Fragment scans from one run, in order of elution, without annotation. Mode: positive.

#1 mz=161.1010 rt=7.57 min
{98.970, 8}
{100.972, 8}
{104.049, 9}
{119.061, 7}
{120.075, 8}
{131.063, 20}
{132.069, 100}
{133.066, 12}
{135.847, 8}
{145.076, 30}

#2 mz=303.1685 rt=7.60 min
{104.983, 17}
{121.014, 100}
{122.014, 15}
{122.995, 17}
{137.010, 53}
{139.004, 21}
{153.004, 31}
{212.242, 33}
{219.085, 17}
{237.105, 15}

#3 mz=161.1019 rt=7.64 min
{92.050, 14}
{104.055, 14}
{109.045, 7}
{119.055, 20}
{131.060, 36}
{132.068, 100}
{133.073, 15}
{141.010, 14}
{145.072, 10}
{146.078, 9}

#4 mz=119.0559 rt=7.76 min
{76.884, 9}
{91.044, 6}
{92.048, 17}
{119.060, 100}

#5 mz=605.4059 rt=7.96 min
{185.106, 75}
{187.013, 68}
{341.360, 71}
{396.990, 78}
{419.480, 75}
{444.854, 100}
{454.864, 81}
{482.954, 87}
{530.892, 75}
{562.672, 78}

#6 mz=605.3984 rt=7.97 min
{130.012, 82}
{161.024, 70}
{183.074, 83}
{226.978, 71}
{247.107, 79}
{280.940, 71}
{343.136, 97}
{381.027, 70}
{415.984, 70}
{441.076, 100}

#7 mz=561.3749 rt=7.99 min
{184.895, 77}
{265.097, 75}
{310.322, 77}
{313.130, 83}
{334.898, 73}
{338.986, 80}
{404.349, 75}
{443.933, 89}
{466.850, 100}
{558.927, 72}

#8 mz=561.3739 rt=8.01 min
{173.021, 78}
{177.023, 98}
{184.890, 87}
{307.038, 78}
{311.149, 96}
{374.873, 80}
{390.876, 94}
{425.984, 100}
{505.056, 80}
{559.535, 78}

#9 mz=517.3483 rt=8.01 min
{104.995, 39}
{151.972, 42}
{186.997, 100}
{220.063, 42}
{268.994, 42}
{288.034, 40}
{339.001, 47}
{375.254, 42}
{442.861, 42}
{515.338, 44}

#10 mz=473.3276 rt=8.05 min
{141.133, 80}
{142.946, 100}
{231.026, 76}
{262.878, 76}
{311.119, 76}
{312.143, 76}
{313.176, 75}
{342.864, 80}
{429.114, 80}
{431.229, 90}

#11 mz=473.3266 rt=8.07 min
{167.014, 80}
{175.047, 87}
{228.984, 82}
{237.938, 73}
{244.103, 78}
{327.181, 88}
{357.153, 82}
{369.116, 78}
{398.096, 93}
{439.345, 100}

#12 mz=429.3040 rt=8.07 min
{104.993, 74}
{159.064, 42}
{178.064, 48}
{184.901, 40}
{209.194, 44}
{247.229, 48}
{262.980, 100}
{263.999, 44}
{266.917, 44}
{413.248, 41}

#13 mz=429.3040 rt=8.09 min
{180.979, 67}
{184.879, 77}
{199.069, 77}
{241.021, 71}
{262.977, 86}
{264.861, 70}
{305.033, 100}
{308.953, 68}
{398.484, 75}
{409.119, 75}

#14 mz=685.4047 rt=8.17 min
{269.003, 67}
{352.063, 67}
{447.838, 63}
{467.938, 74}
{493.066, 73}
{497.274, 63}
{505.060, 64}
{587.953, 73}
{607.012, 100}
{683.247, 77}

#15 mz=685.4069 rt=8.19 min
{231.049, 100}
{292.016, 80}
{339.004, 76}
{343.231, 93}
{400.873, 78}
{424.868, 93}
{441.025, 78}
{456.166, 96}
{496.258, 84}
{629.079, 98}

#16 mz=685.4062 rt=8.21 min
{127.072, 55}
{173.023, 66}
{175.125, 60}
{184.889, 55}
{262.980, 100}
{270.983, 55}
{318.977, 67}
{427.836, 51}
{632.390, 63}
{632.935, 58}

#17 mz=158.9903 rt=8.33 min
{92.048, 13}
{101.946, 12}
{118.971, 15}
{119.065, 22}
{129.068, 11}
{131.064, 20}
{132.068, 100}
{145.080, 22}
{146.084, 24}
{152.968, 13}

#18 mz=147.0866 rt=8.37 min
{104.049, 3}
{119.060, 14}
{120.061, 3}
{131.062, 47}
{132.069, 100}
{133.072, 6}

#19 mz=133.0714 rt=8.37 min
{58.032, 42}
{88.096, 29}
{92.010, 35}
{92.047, 64}
{93.053, 63}
{116.059, 44}
{117.040, 33}
{118.053, 38}
{128.879, 38}
{131.067, 100}

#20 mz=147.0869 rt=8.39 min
{92.050, 5}
{104.050, 5}
{119.059, 20}
{120.062, 3}
{131.061, 65}
{132.069, 100}
{133.074, 15}

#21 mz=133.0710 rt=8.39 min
{69.999, 22}
{92.050, 100}
{93.055, 45}
{111.085, 30}
{118.054, 23}
{119.058, 20}
{131.059, 24}

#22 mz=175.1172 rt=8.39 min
{97.958, 4}
{98.971, 6}
{119.060, 5}
{131.060, 27}
{132.068, 100}
{133.072, 7}
{145.078, 32}
{146.082, 10}
{159.098, 4}
{160.095, 5}

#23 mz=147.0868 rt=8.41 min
{92.048, 3}
{119.061, 11}
{131.060, 43}
{132.069, 100}
{133.071, 10}

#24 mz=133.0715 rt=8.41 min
{91.040, 5}
{92.048, 17}
{105.057, 6}
{110.905, 4}
{118.050, 7}
{128.098, 5}
{131.065, 11}
{133.075, 100}

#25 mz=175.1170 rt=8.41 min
{104.047, 4}
{106.061, 4}
{119.058, 7}
{131.060, 28}
{132.069, 100}
{133.070, 18}
{145.076, 16}
{146.090, 4}
{157.069, 3}
{159.085, 5}

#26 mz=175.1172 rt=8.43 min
{84.981, 3}
{98.973, 4}
{119.060, 10}
{131.060, 33}
{132.069, 100}
{133.072, 14}
{145.076, 26}
{146.082, 11}
{159.091, 6}
{161.097, 5}

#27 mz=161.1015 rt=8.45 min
{117.044, 8}
{119.058, 16}
{123.851, 8}
{131.060, 24}
{132.068, 100}
{133.072, 11}
{133.091, 8}
{145.076, 68}
{146.091, 12}
{147.108, 9}

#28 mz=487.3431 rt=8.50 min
{87.927, 90}
{94.092, 74}
{135.000, 92}
{232.046, 72}
{313.208, 100}
{317.007, 75}
{400.910, 74}
{428.159, 79}
{454.444, 89}
{485.291, 74}

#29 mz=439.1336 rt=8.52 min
{227.215, 12}
{303.078, 13}
{357.149, 100}
{358.140, 18}
{360.170, 12}
{375.151, 23}
{375.994, 13}
{392.316, 12}
{437.235, 13}
{437.267, 16}

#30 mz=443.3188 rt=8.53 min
{220.167, 89}
{246.133, 98}
{260.084, 78}
{282.954, 80}
{352.669, 80}
{353.670, 80}
{357.151, 100}
{359.144, 78}
{360.141, 78}
{404.734, 73}

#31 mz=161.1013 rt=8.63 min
{53.065, 8}
{116.948, 8}
{118.961, 8}
{119.057, 19}
{120.067, 9}
{131.059, 48}
{132.069, 100}
{133.074, 21}
{134.100, 8}
{145.075, 36}

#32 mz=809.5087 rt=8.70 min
{147.092, 100}
{148.094, 18}
{161.011, 11}
{259.163, 10}
{294.007, 10}
{451.789, 10}
{457.853, 10}
{483.180, 10}
{568.633, 9}
{721.461, 9}

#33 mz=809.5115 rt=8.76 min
{128.959, 12}
{132.067, 23}
{133.068, 10}
{147.019, 10}
{147.090, 100}
{148.095, 20}
{151.100, 12}
{262.194, 12}
{622.407, 10}
{692.806, 10}

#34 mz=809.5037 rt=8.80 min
{102.877, 13}
{128.957, 21}
{147.093, 100}
{148.092, 27}
{149.097, 14}
{189.006, 13}
{192.999, 13}
{576.920, 14}
{619.881, 13}
{676.951, 14}

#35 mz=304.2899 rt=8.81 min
{92.050, 19}
{149.061, 28}
{158.949, 19}
{184.886, 36}
{201.998, 18}
{212.237, 100}
{213.066, 24}
{213.235, 22}
{256.058, 20}
{262.143, 17}

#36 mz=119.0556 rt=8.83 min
{92.050, 10}
{106.067, 13}
{107.065, 5}
{119.059, 100}

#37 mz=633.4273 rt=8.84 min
{161.094, 88}
{250.892, 78}
{259.949, 78}
{293.987, 66}
{302.833, 100}
{346.897, 76}
{372.892, 68}
{385.809, 71}
{387.001, 68}
{512.061, 75}

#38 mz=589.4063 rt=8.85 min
{140.994, 23}
{260.953, 22}
{262.983, 30}
{302.784, 21}
{344.982, 21}
{346.978, 22}
{486.162, 21}
{550.352, 19}
{587.418, 21}
{587.552, 100}

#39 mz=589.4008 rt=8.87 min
{139.034, 14}
{169.034, 14}
{184.884, 12}
{257.157, 14}
{260.876, 12}
{261.873, 12}
{309.352, 17}
{444.968, 15}
{587.395, 21}
{587.552, 100}

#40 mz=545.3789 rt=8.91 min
{104.992, 77}
{128.881, 68}
{128.960, 67}
{175.039, 68}
{184.890, 82}
{283.272, 100}
{284.820, 68}
{335.958, 64}
{393.286, 67}
{401.105, 64}

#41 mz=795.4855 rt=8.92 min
{76.952, 14}
{104.911, 13}
{104.992, 13}
{133.078, 100}
{173.021, 13}
{211.091, 15}
{385.962, 13}
{514.061, 13}
{636.951, 13}
{663.875, 20}

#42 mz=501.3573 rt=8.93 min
{133.983, 73}
{173.018, 86}
{190.134, 72}
{256.966, 100}
{263.975, 78}
{342.835, 100}
{343.236, 73}
{379.972, 72}
{492.122, 73}
{498.713, 80}

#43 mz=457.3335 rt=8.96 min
{104.987, 69}
{129.985, 100}
{131.082, 64}
{136.007, 60}
{174.973, 71}
{228.990, 79}
{285.165, 70}
{293.987, 63}
{351.154, 63}
{455.252, 71}

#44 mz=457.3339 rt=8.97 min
{60.924, 61}
{104.990, 100}
{115.960, 42}
{129.989, 86}
{134.993, 43}
{161.125, 42}
{186.995, 78}
{296.054, 43}
{376.337, 47}
{397.239, 47}

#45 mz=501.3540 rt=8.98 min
{147.100, 93}
{165.092, 83}
{184.892, 100}
{186.901, 81}
{186.994, 88}
{202.888, 81}
{223.029, 88}
{266.878, 72}
{347.193, 78}
{383.048, 74}

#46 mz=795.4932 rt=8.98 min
{105.989, 20}
{129.991, 18}
{133.076, 100}
{134.109, 18}
{161.011, 19}
{186.995, 34}
{227.215, 17}
{356.848, 17}
{468.975, 19}
{652.888, 19}

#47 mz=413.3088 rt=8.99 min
{94.065, 79}
{106.970, 92}
{129.991, 84}
{136.118, 71}
{147.125, 83}
{186.891, 92}
{258.057, 87}
{335.284, 100}
{369.115, 81}
{371.209, 78}

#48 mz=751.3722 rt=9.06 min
{441.235, 14}
{560.193, 14}
{696.997, 14}
{709.380, 100}
{710.374, 25}
{710.409, 16}
{711.375, 31}
{713.348, 17}
{713.405, 16}
{749.513, 22}

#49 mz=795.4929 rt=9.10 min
{129.983, 14}
{133.075, 100}
{133.107, 16}
{228.989, 31}
{443.937, 13}
{466.885, 17}
{468.963, 16}
{469.665, 13}
{571.993, 13}
{764.894, 20}

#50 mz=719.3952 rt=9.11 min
{227.887, 43}
{228.984, 100}
{279.030, 51}
{308.985, 54}
{309.882, 58}
{348.888, 64}
{368.210, 49}
{572.854, 46}
{598.775, 45}
{620.912, 42}

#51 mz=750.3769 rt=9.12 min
{249.894, 18}
{269.004, 18}
{381.882, 19}
{573.901, 18}
{709.377, 100}
{710.391, 59}
{711.383, 69}
{712.380, 18}
{713.394, 21}
{748.488, 30}

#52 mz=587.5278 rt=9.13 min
{128.955, 61}
{159.078, 100}
{172.982, 55}
{262.971, 72}
{268.990, 61}
{284.846, 55}
{308.126, 65}
{326.929, 57}
{357.029, 55}
{415.854, 60}

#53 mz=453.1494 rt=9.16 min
{195.013, 13}
{231.939, 13}
{266.900, 13}
{308.060, 12}
{371.163, 100}
{372.164, 13}
{389.160, 19}
{389.208, 13}
{441.256, 12}
{450.392, 12}

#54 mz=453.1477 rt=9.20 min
{104.997, 12}
{122.985, 14}
{129.984, 11}
{226.888, 14}
{228.893, 11}
{355.254, 11}
{371.158, 100}
{372.161, 38}
{373.167, 14}
{395.129, 14}

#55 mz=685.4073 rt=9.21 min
{105.993, 86}
{173.021, 82}
{279.702, 68}
{318.868, 74}
{453.169, 100}
{467.728, 89}
{488.775, 68}
{682.589, 79}
{683.033, 76}
{683.438, 85}

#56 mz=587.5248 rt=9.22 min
{104.999, 75}
{184.892, 68}
{270.281, 66}
{329.116, 66}
{349.907, 61}
{355.922, 61}
{445.875, 61}
{584.373, 62}
{584.873, 100}
{585.379, 66}

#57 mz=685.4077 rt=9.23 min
{195.125, 50}
{319.153, 49}
{429.185, 100}
{444.416, 47}
{476.852, 48}
{489.990, 58}
{495.902, 79}
{605.839, 57}
{674.276, 49}
{683.419, 71}

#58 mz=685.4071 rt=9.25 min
{119.074, 72}
{269.024, 75}
{281.301, 84}
{504.722, 79}
{539.404, 82}
{604.462, 100}
{623.295, 75}
{629.741, 84}
{653.378, 85}
{683.431, 84}

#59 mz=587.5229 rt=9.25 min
{116.997, 50}
{186.997, 57}
{215.080, 40}
{274.110, 44}
{299.008, 43}
{308.927, 39}
{313.959, 37}
{326.966, 41}
{333.990, 100}
{538.674, 39}

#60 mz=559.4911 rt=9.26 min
{137.015, 84}
{153.075, 100}
{199.041, 84}
{210.110, 96}
{250.886, 84}
{329.167, 77}
{357.864, 82}
{369.843, 84}
{371.178, 98}
{401.297, 77}

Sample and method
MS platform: impact
Study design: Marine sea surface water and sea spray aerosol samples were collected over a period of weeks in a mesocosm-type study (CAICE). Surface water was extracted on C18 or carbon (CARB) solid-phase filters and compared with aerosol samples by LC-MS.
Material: sea spray aerosol
Extract: aerosol headspace collection
Method: injection 10 uL
Title: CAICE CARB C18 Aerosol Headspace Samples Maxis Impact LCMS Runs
